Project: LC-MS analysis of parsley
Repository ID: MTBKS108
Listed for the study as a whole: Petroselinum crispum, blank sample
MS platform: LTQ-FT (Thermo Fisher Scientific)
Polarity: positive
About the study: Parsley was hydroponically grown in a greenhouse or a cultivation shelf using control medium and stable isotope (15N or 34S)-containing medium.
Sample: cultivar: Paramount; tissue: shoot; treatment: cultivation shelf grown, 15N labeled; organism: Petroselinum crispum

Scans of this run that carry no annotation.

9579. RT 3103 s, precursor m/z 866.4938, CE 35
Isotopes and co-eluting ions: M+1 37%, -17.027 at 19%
847.5447[806]
834.5652[157]
822.7781[562]
812.0998[830]
803.7571[988]
772.0599[300]
765.4024[419]
735.2001[229]
734.4268[423]
712.3237[631]
702.8973[175]
629.4203[999]
608.4846[642]
541.7113[820]
537.2861[520]
426.0373[285]

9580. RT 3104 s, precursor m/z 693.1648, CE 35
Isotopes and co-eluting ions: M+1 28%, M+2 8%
675.3760[28]
649.2910[13]
607.1647[158]
519.1679[342]
501.1575[17]
475.2615[29]
445.2558[27]
433.1277[28]
405.1842[13]
313.1882[18]
271.1316[999]

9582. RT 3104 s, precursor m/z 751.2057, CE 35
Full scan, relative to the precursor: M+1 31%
733.2260[11]
665.1376[29]
519.2037[999]
503.2569[48]
501.1790[13]
475.2343[38]
433.1752[70]
313.2167[23]
271.0804[694]

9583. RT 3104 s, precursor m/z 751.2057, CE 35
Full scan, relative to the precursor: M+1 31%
733.2768[14]
665.1205[23]
561.0934[10]
520.1455[233]
519.1634[999]
504.2919[17]
503.1834[49]
501.2792[12]
475.1248[29]
434.2323[17]
433.1251[71]
313.1060[13]
272.1739[91]
271.1055[616]

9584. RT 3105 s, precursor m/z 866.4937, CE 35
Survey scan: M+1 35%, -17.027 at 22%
848.7345[308]
818.2677[702]
777.6981[349]
668.1865[999]
599.2654[459]
572.2854[880]
524.3424[687]
515.5327[639]
419.3972[205]
408.0055[508]
289.2146[954]

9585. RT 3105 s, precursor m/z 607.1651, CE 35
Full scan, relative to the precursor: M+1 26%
475.1469[679]
403.1763[22]
271.0358[999]

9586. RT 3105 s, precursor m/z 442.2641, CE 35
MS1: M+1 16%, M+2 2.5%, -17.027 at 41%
423.4563[76]
310.0287[23]
295.0215[999]
292.9341[536]
292.2998[70]
277.0953[45]
262.8629[234]
261.9939[25]
258.8232[310]
258.0520[66]
241.0465[53]
222.9874[18]
175.0137[11]
162.9510[83]
150.1037[31]
144.8504[44]
132.9498[60]
127.0288[11]

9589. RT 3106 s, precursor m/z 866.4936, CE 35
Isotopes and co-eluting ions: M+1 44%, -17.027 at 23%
848.8121[999]
815.4914[133]
736.4933[442]
704.6558[150]
697.5353[214]
641.3881[153]
588.4230[166]
570.5859[60]
562.0977[375]
539.3638[176]

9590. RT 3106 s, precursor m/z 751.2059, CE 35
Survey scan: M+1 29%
733.1586[12]
665.1569[24]
520.1858[93]
519.1953[999]
503.2137[44]
501.3265[11]
475.1802[29]
433.1522[67]
313.1615[11]
272.1218[49]
271.0663[566]

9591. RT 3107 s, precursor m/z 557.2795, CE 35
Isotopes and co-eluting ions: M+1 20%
548.0705[150]
539.2442[999]
529.3758[118]
521.3491[125]
513.3425[484]
510.9157[136]
499.2701[121]
495.2474[135]
475.4297[212]
413.2284[146]
409.4368[193]
377.3716[129]
346.9474[163]
346.0617[133]
341.2032[120]
309.1650[133]
278.8463[172]
221.1727[166]

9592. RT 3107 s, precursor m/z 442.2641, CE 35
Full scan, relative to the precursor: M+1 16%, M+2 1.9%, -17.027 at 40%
423.6770[200]
310.0615[28]
295.0526[999]
292.9379[660]
292.2580[88]
276.9249[37]
262.9651[213]
262.1968[67]
258.9483[413]
244.7415[11]
240.8709[87]
222.9510[18]
176.8504[13]
162.8501[101]
150.0507[46]
144.9995[62]
133.0261[59]
127.0069[30]

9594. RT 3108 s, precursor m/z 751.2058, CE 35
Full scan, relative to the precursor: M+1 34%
665.1310[27]
519.1465[999]
503.2338[41]
501.2302[18]
485.1414[12]
475.2095[33]
433.1221[100]
313.2186[11]
271.0660[692]

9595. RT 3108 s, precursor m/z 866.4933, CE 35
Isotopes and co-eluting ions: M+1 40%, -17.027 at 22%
847.8544[999]
675.3817[289]
584.5435[171]
494.4273[95]
433.2405[268]

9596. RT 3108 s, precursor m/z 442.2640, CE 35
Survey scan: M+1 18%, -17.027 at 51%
423.5036[94]
422.3776[14]
310.0009[35]
294.9431[999]
292.9022[508]
292.2321[64]
277.1497[42]
262.9106[227]
261.9872[32]
258.8077[312]
258.0545[45]
257.1197[13]
240.9749[50]
222.9225[16]
162.9483[67]
150.0890[23]
145.0118[59]
132.9702[53]

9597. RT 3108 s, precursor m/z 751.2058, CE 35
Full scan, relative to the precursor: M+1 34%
665.1317[26]
520.2154[184]
519.1768[999]
504.3417[14]
503.2468[43]
501.1999[10]
475.1816[30]
434.2512[21]
433.1041[64]
313.2122[17]
272.0775[70]
271.0681[593]

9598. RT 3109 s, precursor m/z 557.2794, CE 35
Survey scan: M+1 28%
547.3623[243]
539.5137[999]
538.5185[326]
528.9911[760]
513.4086[869]
499.6013[344]
498.0969[264]
485.3133[421]
470.2753[302]
443.0683[258]
436.2564[319]
425.8486[305]
418.2727[512]
395.2180[457]
391.3051[239]
369.4194[252]
256.0455[236]
253.0053[328]

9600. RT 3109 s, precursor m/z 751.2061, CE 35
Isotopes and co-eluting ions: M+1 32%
733.2700[10]
665.1299[31]
519.1443[999]
503.3416[62]
501.2158[15]
475.2452[32]
433.0950[77]
313.1530[10]
271.0777[654]

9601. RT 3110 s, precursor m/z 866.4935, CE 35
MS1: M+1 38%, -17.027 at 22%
821.1562[211]
777.9974[999]
734.0703[276]
704.2486[611]
680.4319[194]
428.2618[619]
403.4276[309]

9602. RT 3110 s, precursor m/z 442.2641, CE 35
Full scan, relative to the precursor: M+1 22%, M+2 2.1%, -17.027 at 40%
424.0210[86]
423.3459[134]
309.9870[50]
295.1455[999]
292.9316[646]
292.2910[118]
277.0705[58]
262.9106[233]
262.2385[55]
258.8968[438]
258.0785[74]
245.1363[19]
241.0236[95]
222.9767[30]
162.9727[87]
149.9972[29]
145.0066[44]
132.9488[77]

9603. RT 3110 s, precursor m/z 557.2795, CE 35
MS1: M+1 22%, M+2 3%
547.9999[172]
539.3015[999]
529.2490[309]
525.2117[362]
513.5134[281]
497.1088[181]
481.9327[200]
471.3031[213]
437.2197[170]
436.4183[313]
435.8083[416]
412.3655[386]
410.7498[342]
409.0253[356]
395.2974[487]
393.2982[223]
377.3087[218]
329.0880[179]

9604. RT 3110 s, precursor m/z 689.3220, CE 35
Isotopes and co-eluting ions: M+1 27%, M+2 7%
657.4170[549]
645.2014[233]
617.4525[336]
594.6832[168]
590.6415[166]
567.3925[282]
527.5491[173]
513.5480[999]
507.3250[393]
500.2305[186]
496.7343[317]
479.3741[301]
469.2039[238]
441.3835[250]
405.6631[251]
403.2258[309]
372.9547[382]

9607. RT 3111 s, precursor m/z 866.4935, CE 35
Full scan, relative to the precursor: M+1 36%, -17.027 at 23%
847.0790[781]
801.7027[361]
781.9766[827]
766.0339[752]
705.3766[999]
703.9378[400]
703.3279[654]
700.5870[684]
497.1074[600]

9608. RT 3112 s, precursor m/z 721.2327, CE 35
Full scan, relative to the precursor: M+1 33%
559.3350[106]
433.1620[444]
313.2467[11]
271.0663[999]

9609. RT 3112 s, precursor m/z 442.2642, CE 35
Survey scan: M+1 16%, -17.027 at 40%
422.5134[12]
310.2032[24]
294.9294[999]
292.9172[514]
292.2137[54]
277.0077[50]
262.9417[208]
262.1710[28]
258.7995[304]
257.9471[42]
241.0139[52]
223.0335[25]
174.9885[12]
169.1833[11]
162.9513[70]
150.0096[22]
145.0542[46]
132.9848[42]

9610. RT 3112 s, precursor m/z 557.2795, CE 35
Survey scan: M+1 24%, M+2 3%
539.3848[999]
538.5848[207]
525.2939[139]
521.0031[154]
513.4266[670]
502.4727[113]
497.2496[177]
495.1677[116]
490.8339[137]
436.3839[190]
435.3210[122]
418.2878[151]
395.4537[608]
377.3745[111]
283.1135[142]
272.1188[156]
271.2875[210]
253.2773[121]

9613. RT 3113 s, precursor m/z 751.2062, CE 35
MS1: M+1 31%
733.4721[15]
665.4061[20]
561.1345[10]
519.1804[999]
503.3105[72]
501.2911[20]
475.1194[38]
433.1851[70]
313.1670[13]
271.1542[729]

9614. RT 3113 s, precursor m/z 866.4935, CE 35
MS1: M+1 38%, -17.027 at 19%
849.9741[421]
849.3038[714]
848.6263[785]
843.6194[438]
832.8094[738]
794.3847[500]
784.7933[476]
766.4064[472]
750.4147[408]
748.2504[666]
736.9918[999]
669.5668[390]
598.5052[400]
584.3622[573]
574.3968[643]
561.2887[797]
519.5397[559]
518.5910[379]

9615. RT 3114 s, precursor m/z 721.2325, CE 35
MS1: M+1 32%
704.3676[11]
703.1793[21]
675.5321[12]
560.3340[24]
559.2570[129]
557.3099[14]
541.2945[10]
434.2079[63]
433.1039[466]
313.1970[16]
272.1763[102]
271.0919[999]

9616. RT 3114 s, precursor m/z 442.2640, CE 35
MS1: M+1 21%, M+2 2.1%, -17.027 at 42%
424.8792[356]
424.2508[476]
423.2730[103]
310.1301[25]
294.9580[999]
292.8034[568]
276.6964[27]
262.8972[194]
262.1843[61]
258.9259[363]
258.0519[40]
240.9650[64]
223.0604[22]
174.9732[21]
162.9161[74]
145.0299[41]
132.8873[53]
127.0013[24]

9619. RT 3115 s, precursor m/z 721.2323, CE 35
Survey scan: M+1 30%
703.2321[18]
560.4279[11]
559.2346[108]
557.3677[12]
541.2848[10]
434.1154[23]
433.1066[477]
313.2158[12]
272.1417[28]
271.0905[999]

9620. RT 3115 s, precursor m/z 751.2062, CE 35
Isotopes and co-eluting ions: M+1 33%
733.3724[17]
665.3122[19]
561.2310[12]
519.1464[999]
503.2419[78]
501.1962[13]
485.3600[17]
475.2281[16]
433.0803[58]
313.1483[22]
271.0849[831]

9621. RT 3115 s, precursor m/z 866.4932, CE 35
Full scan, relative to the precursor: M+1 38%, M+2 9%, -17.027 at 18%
848.4251[397]
847.6923[374]
834.4963[485]
820.7490[193]
808.9041[999]
803.7410[525]
788.3990[479]
771.2109[500]
749.7319[514]
704.3409[427]
690.3367[349]
686.5010[203]
667.5000[343]
590.6137[347]
578.4052[408]
563.8259[530]
530.7070[217]
312.9090[250]

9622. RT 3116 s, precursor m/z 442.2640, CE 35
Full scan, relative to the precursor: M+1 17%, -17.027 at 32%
316.1716[15]
315.0869[23]
310.1557[22]
294.9824[999]
292.9754[436]
292.3016[119]
277.0081[43]
262.9505[199]
262.0936[48]
258.9926[239]
258.2779[125]
240.9833[62]
222.9328[31]
162.9496[73]
150.0966[19]
145.0136[41]
132.9463[62]
127.0299[19]

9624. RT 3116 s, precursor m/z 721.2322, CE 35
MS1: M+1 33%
703.3613[11]
559.3504[105]
433.0882[436]
271.1061[999]

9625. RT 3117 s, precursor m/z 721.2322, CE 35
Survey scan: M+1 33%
703.2772[15]
559.3047[119]
557.2890[10]
434.1341[14]
433.1207[506]
313.0873[13]
272.1957[15]
271.1067[999]

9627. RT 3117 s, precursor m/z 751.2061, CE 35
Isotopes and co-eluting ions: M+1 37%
733.3625[12]
715.3505[10]
665.1163[13]
519.1476[999]
503.3198[85]
501.1987[14]
485.1824[16]
475.3104[17]
433.2076[41]
367.2672[11]
313.1725[22]
271.0916[874]

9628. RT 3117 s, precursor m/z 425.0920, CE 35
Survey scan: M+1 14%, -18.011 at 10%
407.0704[999]
406.4033[328]
405.6817[24]
389.0403[407]
379.2809[18]
371.2091[20]
320.8879[57]
303.0067[127]
301.9847[18]
285.1543[25]
273.0339[37]
260.8443[52]
248.8423[204]
242.8913[26]
231.0856[216]
212.9496[22]
144.9319[19]
127.0095[39]

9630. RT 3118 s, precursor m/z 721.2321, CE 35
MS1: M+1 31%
559.3187[93]
433.1888[413]
313.1646[11]
271.1720[999]

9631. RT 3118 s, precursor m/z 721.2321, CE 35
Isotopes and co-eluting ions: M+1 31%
703.2916[14]
559.2772[115]
541.3709[12]
434.0692[13]
433.0945[460]
313.1794[10]
272.1324[20]
271.0578[999]

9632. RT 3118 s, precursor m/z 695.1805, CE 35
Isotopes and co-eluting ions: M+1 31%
677.1974[16]
651.1680[12]
609.2306[78]
563.1553[402]
545.2376[20]
519.1446[35]
477.0942[50]
447.1817[19]
315.1354[999]
300.1323[18]
299.0984[61]
271.1885[16]

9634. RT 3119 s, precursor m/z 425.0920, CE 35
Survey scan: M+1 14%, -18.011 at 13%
416.1952[18]
407.0746[999]
406.2916[162]
389.0145[391]
379.0979[43]
371.0113[40]
321.1656[35]
302.9039[161]
285.0732[22]
273.1045[28]
267.1270[18]
263.0713[22]
261.0305[48]
248.8756[172]
242.9970[35]
230.9660[238]
213.0773[22]
126.9290[46]

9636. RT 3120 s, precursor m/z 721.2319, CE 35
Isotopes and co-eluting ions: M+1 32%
559.2676[100]
433.1212[421]
313.1294[11]
271.1063[999]

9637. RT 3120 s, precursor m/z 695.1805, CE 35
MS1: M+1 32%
677.2862[13]
609.2258[80]
563.1436[386]
519.2264[42]
477.2136[53]
447.0997[13]
357.1582[15]
315.1608[999]
300.2437[19]
299.1260[72]
271.0403[15]

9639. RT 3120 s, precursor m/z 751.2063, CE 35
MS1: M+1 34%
715.2355[14]
665.1111[15]
519.0939[999]
503.2791[88]
501.1778[11]
485.2997[18]
475.1856[21]
433.1392[38]
403.2996[12]
367.2198[15]
313.2440[29]
271.0759[986]

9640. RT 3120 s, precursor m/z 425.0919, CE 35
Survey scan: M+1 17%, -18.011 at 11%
415.2962[19]
407.1482[999]
405.7256[48]
389.1385[432]
388.3892[85]
379.1956[36]
371.1860[30]
320.8688[58]
302.9628[204]
273.1748[26]
260.8098[59]
248.8733[252]
243.0482[33]
230.9992[256]
212.9926[24]
158.8651[22]
141.0282[24]
127.0644[40]

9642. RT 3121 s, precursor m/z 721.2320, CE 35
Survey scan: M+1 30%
559.3196[77]
541.3632[14]
433.1414[411]
313.1764[10]
271.0815[999]

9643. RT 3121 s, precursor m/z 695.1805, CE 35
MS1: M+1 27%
677.2834[14]
651.2767[13]
609.1394[78]
563.2705[378]
562.6649[20]
545.2811[22]
519.2276[40]
477.2004[47]
447.1542[15]
315.1552[999]
300.1461[17]
299.1333[76]
271.1205[16]

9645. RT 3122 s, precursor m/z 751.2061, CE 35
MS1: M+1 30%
733.3284[22]
715.1628[11]
665.2326[16]
519.1823[999]
503.2916[111]
500.9749[13]
485.3447[20]
475.2905[23]
433.2119[32]
403.1997[11]
367.1637[20]
313.0671[27]
271.1121[934]

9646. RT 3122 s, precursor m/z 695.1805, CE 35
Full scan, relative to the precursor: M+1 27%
677.1696[13]
651.2656[15]
610.2419[22]
609.1525[83]
564.1792[121]
563.1973[418]
545.2755[15]
520.1837[13]
519.1628[38]
478.1426[10]
477.1766[41]
447.1859[19]
316.2415[205]
315.1280[999]
300.1750[31]
299.1412[72]

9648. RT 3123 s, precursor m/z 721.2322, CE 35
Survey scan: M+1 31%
559.3169[95]
541.2184[14]
433.1211[460]
271.0688[999]

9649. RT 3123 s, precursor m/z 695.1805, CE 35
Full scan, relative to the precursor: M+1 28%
677.3118[14]
651.1824[14]
609.1432[81]
563.1995[371]
545.2939[18]
519.2065[36]
477.2574[39]
447.2039[18]
315.1424[999]
300.1219[21]
299.0650[74]
271.0778[15]

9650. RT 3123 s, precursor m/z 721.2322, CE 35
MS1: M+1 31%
703.2844[28]
560.2653[13]
559.2337[124]
541.2715[12]
434.1177[48]
433.1215[489]
313.1097[13]
272.1446[44]
271.0564[999]

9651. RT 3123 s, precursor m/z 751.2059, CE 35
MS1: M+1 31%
715.2858[20]
519.2563[998]
503.2719[110]
501.2727[18]
485.1962[13]
433.0660[35]
403.3742[11]
367.2106[26]
313.1754[27]
271.0992[999]

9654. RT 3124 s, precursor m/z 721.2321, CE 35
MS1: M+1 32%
703.1635[12]
559.3503[90]
433.1165[412]
271.0675[999]

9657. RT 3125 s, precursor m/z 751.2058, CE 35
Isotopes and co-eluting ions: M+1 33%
733.2831[26]
715.3249[12]
665.0945[17]
519.1524[936]
503.3185[127]
501.1763[11]
485.1753[17]
475.2510[12]
433.1652[28]
403.2002[17]
367.3143[17]
313.1666[29]
271.0835[999]
233.1701[13]

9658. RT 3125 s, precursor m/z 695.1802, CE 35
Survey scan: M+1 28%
677.2316[16]
651.2408[14]
610.1737[20]
609.1721[75]
564.2133[136]
563.1656[403]
519.1993[32]
478.1476[11]
477.1438[45]
447.2496[10]
316.1554[202]
315.1620[999]
300.1906[29]
299.1077[66]
271.1145[11]

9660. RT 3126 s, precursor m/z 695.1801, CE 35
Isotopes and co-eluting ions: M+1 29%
677.3179[18]
651.2688[13]
609.2741[71]
563.1587[407]
545.1951[15]
519.1884[43]
477.2453[61]
447.1234[14]
315.1674[999]
300.1992[17]
299.1516[56]
271.1609[16]

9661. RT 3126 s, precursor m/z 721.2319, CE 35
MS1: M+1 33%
559.2800[103]
541.2515[12]
433.0815[460]
271.0630[999]

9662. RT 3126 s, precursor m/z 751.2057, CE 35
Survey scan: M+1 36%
733.3282[21]
718.4440[10]
665.2773[22]
561.5048[12]
519.1409[999]
503.2943[128]
485.3854[21]
475.2194[12]
433.1158[44]
403.2332[14]
367.3093[18]
313.2240[29]
271.0801[985]
233.1686[11]

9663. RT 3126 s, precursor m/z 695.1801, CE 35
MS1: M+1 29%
677.2213[15]
651.1273[14]
610.2842[15]
609.1437[80]
564.2082[106]
563.2084[412]
545.1663[17]
520.2104[11]
519.1301[40]
478.1816[13]
477.0842[47]
316.1754[161]
315.1586[999]
300.1372[27]
299.1158[62]
271.1426[10]
